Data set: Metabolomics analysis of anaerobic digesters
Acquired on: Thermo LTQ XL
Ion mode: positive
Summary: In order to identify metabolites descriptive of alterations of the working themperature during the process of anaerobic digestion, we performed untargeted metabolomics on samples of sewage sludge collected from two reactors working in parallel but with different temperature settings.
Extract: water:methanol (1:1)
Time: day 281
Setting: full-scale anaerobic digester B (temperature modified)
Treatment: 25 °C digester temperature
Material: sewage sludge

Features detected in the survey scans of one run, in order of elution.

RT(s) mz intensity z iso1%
609 114.091 1.1e4 - -
610 268.103 7.9e4 - -
610 303.098 2.6e4 - -
610 320.114 1.7e4 - -
611 303.050 6.1e4 - -
611 320.076 3.0e4 - -
611 303.038 2.0e4 - -
611 151.096 1.4e4 - -
612 165.109 1.2e5 - -
612 303.080 7.9e4 1 17
612 286.121 4.4e4 - -
612 320.108 3.1e4 - -
612 286.097 2.0e4 - -
612 164.102 1.8e4 - -
613 229.154 2.6e4 - -
613 289.112 1.9e4 - -
613 81.044 8.2e3 - -
614 286.120 4.0e4 - -
614 458.347 3.1e4 - -
614 343.023 1.8e4 - -
615 286.128 1.8e4 - -
615 435.251 1.1e4 - -
616 60.063 1.3e4 - -
617 320.087 5.5e4 - -
617 193.142 1.1e4 - -
618 303.060 9.8e4 - -
618 303.083 3.5e4 - -
618 303.048 2.3e4 - -
618 168.123 1.1e4 - -
618 77.071 1.0e4 - -
619 165.109 2.7e5 - -
619 414.321 3.7e4 - -
619 303.144 1.8e4 - -
619 146.099 1.6e4 - -
619 288.120 1.4e4 - -
619 391.284 1.2e4 - -
619 226.122 1.1e4 - -
619 286.254 1.1e4 - -
620 286.107 4.9e4 - -
620 325.071 2.8e4 - -
620 643.084 2.5e4 - -
620 179.004 2.1e4 - -
620 302.992 1.7e4 - -
621 268.097 4.7e4 - -
621 150.094 1.8e4 - -
621 268.083 1.0e4 - -
622 158.996 3.1e4 - -
622 269.102 1.7e4 - -
622 331.197 1.3e4 - -
622 195.122 1.0e4 - -
622 374.228 8.5e3 - -
623 170.128 2.7e4 - -
624 341.023 3.6e5 - -
624 246.145 1.8e4 - -
624 553.207 1.6e4 - -
624 571.220 1.3e4 - -
624 401.036 1.2e4 - -
624 222.112 1.1e4 - -
625 116.070 1.3e5 - -
625 88.075 1.0e5 - -
625 212.086 2.3e4 - -
625 330.151 2.2e4 - -
625 289.113 1.9e4 - -
625 305.087 1.2e4 - -
625 274.274 1.1e4 - -
626 64.015 3.7e5 - -
626 449.216 9.1e4 1 21
626 277.052 3.5e4 - -
626 268.098 3.4e4 - -
626 401.177 2.6e4 - -
626 199.039 1.7e4 - -
626 196.952 1.6e4 - -
626 317.182 1.3e4 - -
626 290.170 1.3e4 - -
626 347.193 9.6e3 - -
627 60.044 3.6e5 - -
627 165.109 2.9e5 1 4
627 123.091 1.3e5 - -
627 101.071 5.0e4 - -
627 320.101 3.4e4 - -
627 263.178 3.4e4 - -
627 246.206 3.1e4 - -
627 178.125 2.9e4 - -
627 281.189 2.7e4 - -
627 104.107 1.5e4 - -
627 266.157 1.0e4 - -
627 176.139 1.8e5 - -
627 104.991 6.0e4 - -
627 181.028 5.7e4 - -
627 192.141 5.0e4 - -
627 164.116 3.8e4 - -
627 136.940 3.7e4 - -
627 81.987 3.2e4 - -
627 164.103 2.2e4 - -
627 364.091 2.1e4 - -
627 218.033 1.9e4 - -
627 204.141 1.8e4 - -
627 378.979 1.6e4 - -
627 120.101 1.6e4 - -
627 158.012 1.4e4 - -
627 479.276 1.3e4 - -
628 200.023 3.8e5 1 4
628 286.123 4.1e4 - -
628 219.017 4.0e4 - -
629 363.005 6.9e4 - -
629 140.001 6.1e4 - -
629 507.328 1.9e4 - -
630 450.649 3.2e4 - -
630 96.922 1.4e4 - -
631 347.031 3.6e5 1 9
631 105.042 2.5e5 - -
631 593.201 1.8e5 1 16
631 180.978 7.3e4 - -
631 609.175 3.0e4 - -
631 81.988 2.8e4 - -
631 222.005 2.8e4 - -
631 375.251 2.7e4 - -
631 82.944 2.2e4 - -
631 122.964 1.8e4 - -
631 386.073 9.4e3 - -
632 140.068 1.1e5 - -
632 240.999 2.6e4 - -
632 463.302 2.6e4 - -
633 80.948 9.4e4 - -
633 344.984 6.4e4 - -
634 369.014 1.3e5 - -
634 299.043 5.4e4 - -
634 82.026 5.3e4 - -
634 451.017 4.2e4 - -
634 277.062 2.9e4 - -
634 239.095 2.4e4 - -
634 533.019 2.3e4 - -
634 414.077 1.9e4 - -
635 391.101 2.2e4 - -
635 241.102 1.3e5 - -
635 268.987 5.6e4 - -
635 463.304 2.5e4 - -
635 62.981 2.1e4 - -
635 501.119 2.0e4 - -
636 134.018 2.8e4 - -
636 239.113 2.6e4 - -
636 146.093 1.9e4 - -
637 82.026 9.4e4 - -
637 105.007 8.6e4 - -
637 173.787 1.3e4 - -
638 447.076 3.0e5 1 13
638 543.148 4.3e4 - -
638 499.186 4.1e4 - -
638 521.168 4.0e4 - -
638 298.025 3.8e4 - -
638 625.153 2.6e4 - -
638 381.047 2.4e4 - -
638 66.149 2.2e4 - -
638 93.809 2.0e4 - -
639 693.086 5.2e4 - -
640 611.081 9.3e4 1 24
640 310.099 2.9e4 - -
640 351.010 2.7e4 - -
640 106.045 1.3e4 - -
641 186.990 1.7e5 - -
641 529.078 1.4e5 1 19
641 186.986 7.1e4 - -
641 490.963 2.4e4 - -
641 350.991 2.1e4 - -
641 283.052 1.8e4 - -
641 90.976 1.5e4 - -
641 187.069 4.0e4 - -
641 187.032 3.7e4 - -
641 164.029 2.9e4 - -
641 269.062 2.6e4 - -
641 283.046 2.5e4 - -
641 432.984 2.5e4 - -
642 186.986 6.6e4 - -
642 568.176 3.1e4 - -
643 268.991 1.4e5 - -
643 679.015 1.3e5 - -
643 82.026 1.3e5 - -
643 598.013 5.3e4 - -
643 330.059 3.0e4 - -
643 187.016 2.6e4 - -
644 186.958 3.9e4 - -
644 187.009 3.5e4 - -
644 254.983 3.3e4 - -
646 271.002 9.3e4 - -
647 325.072 4.3e4 - -
647 584.983 2.7e4 - -
647 222.004 2.3e4 - -
648 122.964 1.5e4 - -
648 104.743 1.5e4 - -
648 106.996 8.2e4 - -
648 61.310 3.0e4 - -
648 268.935 2.6e4 - -
648 308.102 2.3e4 - -
649 761.018 6.5e4 - -
649 128.954 3.1e4 - -
649 65.012 2.9e4 - -
649 120.519 1.5e4 - -
650 597.010 3.0e5 - -
650 187.003 9.2e4 - -
650 186.987 9.1e4 - -
